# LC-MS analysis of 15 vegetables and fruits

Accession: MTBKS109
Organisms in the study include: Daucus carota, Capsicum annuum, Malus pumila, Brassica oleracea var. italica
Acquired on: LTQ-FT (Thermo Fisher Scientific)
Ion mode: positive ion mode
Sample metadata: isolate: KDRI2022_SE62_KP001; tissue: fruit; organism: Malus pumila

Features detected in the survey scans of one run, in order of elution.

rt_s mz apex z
6037 747.089 6.7e4 -
6041 765.621 2.6e5 1
6041 1095.923 1.4e5 1
6041 471.347 9.3e4 -
6041 962.246 4.7e4 -
6044 614.484 7.0e4 -
6044 938.868 3.8e4 -
6048 613.693 5.3e4 -
6048 967.411 4.8e4 -
6052 570.459 9.8e4 -
6052 249.206 6.0e4 -
6052 702.534 3.8e4 -
6060 526.432 1.1e5 -
6060 952.851 5.9e4 -
6067 610.567 6.0e4 -
6071 592.548 4.6e5 1
6071 280.263 3.9e5 1
6071 748.643 6.9e4 -
6071 959.675 4.1e4 -
6075 964.827 5.7e4 -
6075 562.954 4.1e4 -
6079 614.741 9.3e4 -
6088 952.851 6.3e4 -
6096 336.326 1.8e5 -
6096 959.686 4.0e4 -
6106 482.405 1.1e5 1
6106 592.548 7.7e4 1
6109 750.205 8.1e4 -
6115 438.379 7.5e4 -
6118 1251.157 3.7e4 -
6120 642.576 3.9e4 -
6123 657.565 4.2e4 -
6127 952.838 6.8e4 -
6127 615.792 4.8e4 -
6127 967.431 4.8e4 -
6131 198.185 4.3e4 -
6133 639.555 1.4e5 -
6141 951.843 1.0e5 1
6141 1251.171 5.7e4 1
6147 673.221 1.1e5 -
6147 747.089 7.3e4 -
6147 674.483 6.1e4 -
6147 613.691 4.9e4 -
6147 670.708 4.3e4 -
6147 528.306 4.2e4 -
6150 962.242 5.1e4 -
6157 519.139 7.3e4 -
6157 1286.183 5.2e4 -
6157 999.301 3.6e4 -
6161 644.590 2.2e5 -
6161 664.606 1.8e5 -
6161 352.321 1.4e5 -
6161 843.097 7.8e4 -
6177 640.565 1.5e5 -
6177 649.411 7.6e4 -
6177 1287.171 6.0e4 -
6180 614.741 1.0e5 -
6180 952.853 4.9e4 -
6180 650.624 3.7e4 -
6182 750.205 8.8e4 -
6184 643.587 4.4e5 -
6184 645.590 7.7e4 -
6187 938.867 1.3e5 1
6187 1288.177 3.9e4 -
6189 666.604 9.0e5 1
6189 1287.193 6.6e4 -
6192 655.579 6.9e4 -
6192 964.824 6.7e4 -
6196 795.631 9.0e4 -
6196 565.372 4.7e4 -
6199 1250.151 7.7e4 1
6201 653.573 3.9e5 1
6201 937.862 1.9e5 -
6201 675.751 1.2e5 -
6201 952.841 5.8e4 -
6201 496.420 5.4e4 -
6204 641.571 8.8e4 -
6204 612.646 8.4e4 -
6204 610.565 5.1e4 -
6207 452.395 5.5e4 -
6207 663.452 4.4e4 -
6211 1252.155 5.2e4 -
6211 1286.189 5.1e4 -
6211 967.418 4.7e4 -
6211 642.576 3.6e4 -
6214 600.414 6.0e4 -
6216 668.605 3.1e5 1
6216 356.316 5.5e4 -
6230 674.485 6.3e4 -
6230 267.268 6.2e4 -
6232 677.022 1.2e5 -
6239 817.212 3.7e4 -
6241 1120.611 3.8e4 -
6241 959.693 3.6e4 -
6243 850.252 2.9e5 1
6243 815.216 3.8e4 -
6247 962.678 1.2e5 1
6249 864.268 1.9e5 1
6252 967.626 7.2e4 1
6262 568.549 6.7e4 -
